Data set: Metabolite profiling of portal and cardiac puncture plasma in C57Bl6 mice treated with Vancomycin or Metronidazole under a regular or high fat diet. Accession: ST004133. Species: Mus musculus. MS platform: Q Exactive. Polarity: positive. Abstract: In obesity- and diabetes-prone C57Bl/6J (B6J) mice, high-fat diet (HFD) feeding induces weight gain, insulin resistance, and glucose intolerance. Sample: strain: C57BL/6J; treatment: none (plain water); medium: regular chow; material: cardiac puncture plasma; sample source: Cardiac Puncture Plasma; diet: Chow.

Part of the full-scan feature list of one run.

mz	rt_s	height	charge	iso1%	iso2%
350.324	113	9.7e5	1	22	83
155.106	113	9.5e5	-	-	-
242.145	113	5.2e5	-	-	-
220.059	113	3.8e5	-	-	-
323.083	113	2.9e5	-	-	-
207.100	113	2.5e5	-	-	-
196.125	113	2.2e5	-	-	-
345.151	113	2.1e5	-	-	-
501.986	113	2.0e5	-	-	-
113.059	113	1.3e6	-	-	-
256.116	113	1.0e6	-	-	-
224.090	113	5.9e5	-	-	-
333.297	113	5.1e5	-	-	-
501.302	113	2.8e5	-	-	-
71.794	113	2.6e5	-	-	-
332.240	113	2.2e5	-	-	-
219.100	113	2.2e5	-	-	-
343.126	113	1.9e5	-	-	-
141.054	114	1.7e6	-	-	-
285.167	114	1.7e6	1	17	42
149.059	114	8.4e5	-	-	-
267.118	114	8.3e5	-	-	-
571.082	114	4.5e5	-	-	-
440.309	114	3.9e5	-	-	-
295.012	114	3.4e5	-	-	-
333.188	114	2.8e5	-	-	-
459.255	114	2.5e5	-	-	-
427.229	114	2.4e5	-	-	-
431.203	114	2.2e5	-	-	-
405.209	114	1.9e5	-	-	-
403.193	114	1.8e5	-	-	-
138.062	114	1.7e5	-	-	-
158.153	114	1.7e6	1	12	-
319.282	114	1.4e6	1	20	-
225.111	114	1.3e6	1	17	-
100.075	114	8.8e5	-	-	-
137.095	114	7.1e5	-	-	-
595.251	114	6.5e5	-	-	-
258.205	114	4.6e5	-	-	-
121.064	114	4.3e5	-	-	-
